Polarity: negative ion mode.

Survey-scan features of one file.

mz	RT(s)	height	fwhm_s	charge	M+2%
168.837	302	1.4e1	6	-	-
183.007	302	8.2e0	6	-	-
759.302	303	8.1e0	5	-	-
618.100	303	4.0e1	4	-	-
753.221	303	3.4e1	6	-	-
172.833	303	2.6e1	13	-	-
520.178	303	1.9e1	3	-	-
498.164	304	3.1e1	4	-	-
730.240	304	1.0e1	6	-	-
519.186	304	6.0e1	4	-	-
615.215	304	2.4e1	3	-	-
116.926	305	5.3e1	5	-	-
577.154	305	2.5e1	6	-	-
193.051	305	1.3e1	7	-	-
103.920	305	9.2e0	4	-	-
389.124	305	5.8e1	6	-	-
125.877	305	1.2e1	10	-	-
811.287	306	1.6e1	4	-	-
115.923	306	1.3e1	3	-	-
508.109	306	3.7e1	5	-	-
445.105	306	1.7e1	3	-	-
920.292	306	7.1e0	8	-	-
615.201	307	3.1e1	3	-	-
633.257	307	1.2e1	4	-	-
132.868	307	7.8e0	6	-	-
100.934	307	1.4e1	5	-	-
879.243	307	8.1e0	3	-	-
514.111	308	6.5e1	4	-	-
807.273	308	1.9e1	2	-	-
779.326	308	1.1e1	4	-	-
245.088	308	8.1e0	3	-	-
409.191	308	4.6e1	2	-	-
183.016	308	1.2e1	5	-	-
477.086	309	1.8e1	3	-	-
628.108	309	1.2e1	4	-	-
799.211	309	4.6e1	5	-	-
179.056	309	9.1e0	5	-	-
170.834	310	3.1e1	6	-	-
809.289	310	9.1e0	5	-	-
371.117	311	3.1e1	4	-	-
235.097	312	6.0e1	5	-	-
911.362	312	9.1e0	4	-	-
353.104	312	5.2e1	3	-	-
440.159	312	1.4e1	3	-	-
134.870	312	1.0e1	5	-	-
469.045	313	1.0e1	4	-	-
137.008	313	3.4e1	5	-	-
823.277	313	2.4e1	5	-	-
454.197	313	1.6e1	3	-	-
174.829	313	1.1e1	6	-	-
775.241	314	3.3e1	6	-	-
146.938	314	1.2e1	4	-	-
103.920	314	1.0e1	5	-	-
535.312	314	2.5e1	8	-	-
578.163	314	1.6e1	6	-	-
793.285	314	1.2e1	5	-	-
161.043	314	8.6e0	5	-	-
577.150	315	4.4e1	8	-	-
447.048	315	8.1e0	4	-	-
172.835	315	3.5e1	9	-	-
121.028	315	2.3e1	5	-	-
470.138	315	1.7e1	4	-	-
554.080	316	2.8e1	3	-	-
427.113	316	2.2e1	4	-	-
947.173	316	4.4e1	3	-	-
416.107	316	4.3e1	3	-	-
925.199	316	4.2e1	4	-	-
789.228	317	6.8e1	7	-	-
562.006	317	5.8e1	4	-	-
978.104	317	5.6e1	3	-	-
542.047	317	4.2e1	3	-	-
563.004	317	3.9e1	4	-	-
807.298	317	3.4e1	4	-	-
554.072	317	2.0e1	5	-	-
808.329	317	1.7e1	5	-	-
532.062	317	3.9e1	3	-	-
518.010	317	3.1e1	3	-	-
414.087	317	2.9e1	5	-	-
172.832	317	2.4e1	10	-	-
597.971	317	1.7e1	4	-	-
226.874	317	1.2e1	4	-	-
557.016	318	3.2e1	2	-	-
537.335	318	2.7e1	9	-	-
550.982	318	2.3e1	5	-	-
559.009	318	1.9e1	3	-	-
791.237	318	1.8e1	3	-	-
706.239	318	1.5e1	3	-	-
152.897	318	2.0e1	3	-	-
923.308	318	2.0e1	5	-	-
824.289	318	1.4e1	7	-	-
633.264	318	1.3e1	5	-	-
781.289	319	5.5e1	4	-	-
116.930	319	5.2e1	6	-	-
745.301	319	4.3e1	4	1	-
403.120	319	1.9e1	4	-	-
658.126	319	1.1e1	3	-	-
134.865	319	1.0e1	6	-	-
514.120	320	2.5e1	3	-	-
469.180	320	2.4e1	4	-	-
471.198	320	2.0e1	3	-	-
759.247	321	4.5e1	6	1	-
102.948	321	1.8e1	11	-	-
183.009	321	1.1e1	9	-	-
235.097	321	5.1e1	3	-	-
777.332	321	3.5e1	5	-	-
168.841	321	1.8e1	6	-	-
800.229	321	1.7e1	4	-	-
174.832	321	1.1e1	4	-	-
100.931	321	1.1e1	12	-	-
619.282	322	1.8e1	6	-	-
762.284	322	1.7e1	3	-	-
558.220	322	4.5e1	5	-	-
115.920	322	1.6e1	9	-	-
125.873	322	7.1e0	4	-	-
137.009	323	3.7e1	8	-	-
654.146	323	1.7e1	3	-	-
649.226	323	1.5e1	9	-	-
638.170	323	1.2e1	3	-	-
579.339	323	9.9e0	4	-	-
825.260	323	7.9e0	3	-	-
428.112	323	3.3e1	6	-	-
800.239	323	2.1e1	5	-	-
799.207	324	5.9e1	6	-	-
133.011	324	1.4e1	4	-	-
401.116	324	1.4e1	6	-	-
745.297	324	1.4e1	3	-	-
602.182	324	9.1e0	4	-	-
631.254	324	8.4e0	5	-	-
439.072	324	3.1e1	3	-	-
476.036	324	1.6e1	5	-	-
179.107	325	7.1e1	5	-	-
484.065	325	6.3e1	3	1	-
474.041	325	3.0e1	4	-	-
168.836	325	1.8e1	6	-	-
492.099	325	1.3e1	6	-	-
657.110	325	1.3e1	6	-	-
600.058	325	1.1e1	4	-	-
694.097	326	3.4e1	4	-	-
699.101	326	3.0e1	4	-	-
762.022	326	1.4e1	6	-	-
689.081	326	5.1e1	3	-	-
613.156	326	3.8e1	3	-	-
681.066	326	3.5e1	3	-	-
716.046	326	2.9e1	3	-	-
562.000	326	2.5e1	5	-	-
295.083	326	2.1e1	2	-	-
639.154	326	1.9e1	4	-	-
734.108	326	1.6e1	5	-	-
621.151	326	1.3e1	3	-	-
535.313	327	3.5e1	5	-	-
349.087	327	3.4e1	4	-	-
307.080	327	1.9e1	3	-	-
611.156	327	1.5e1	4	-	-
574.147	327	1.5e1	4	-	-
576.143	327	9.4e0	4	-	-
683.374	327	1.2e1	4	-	-
629.139	328	2.4e1	3	-	-
134.868	328	1.1e1	9	-	-
164.046	328	7.3e0	5	-	-
681.373	329	2.9e1	6	-	-
623.155	329	1.2e1	3	-	-
901.291	329	1.2e1	5	-	-
436.027	329	7.6e0	3	-	-
771.251	329	8.1e0	6	-	-
677.139	330	3.8e1	10	-	-
462.089	330	2.8e1	5	-	-
387.143	330	2.1e1	5	-	-
825.326	331	1.4e1	3	-	-
146.936	331	1.2e1	9	-	-
179.110	331	1.0e1	5	-	-
535.308	333	5.4e1	7	-	-
869.312	333	1.2e1	4	-	-
758.228	334	4.1e1	8	-	-
763.260	335	1.3e1	5	-	-
103.920	336	1.5e1	11	-	-
172.830	336	1.8e1	15	-	-
162.837	336	8.1e0	3	-	-
779.309	337	9.2e0	3	-	-
837.312	337	1.7e1	3	1	-
117.930	337	1.4e1	9	-	-
168.837	338	1.6e1	7	-	-
145.933	338	1.4e1	3	-	-
523.356	338	4.6e1	5	-	-
795.283	338	1.6e1	2	-	-
745.278	338	1.6e1	2	-	-
173.879	338	8.1e0	4	-	-
387.161	339	4.8e1	2	-	-
523.345	339	3.7e1	7	-	-
207.104	339	2.0e1	4	-	-
519.313	339	1.5e1	6	-	-
181.122	339	4.1e1	6	-	-
677.129	339	3.7e1	10	-	-
805.278	340	1.3e1	4	-	-
179.106	340	1.3e1	7	-	-
160.844	341	9.1e0	11	-	-
587.156	342	3.9e1	7	-	-
493.113	342	4.9e1	5	-	-
102.949	343	2.1e1	16	-	-
133.014	343	1.2e1	5	-	-
775.314	343	6.0e1	6	1	-
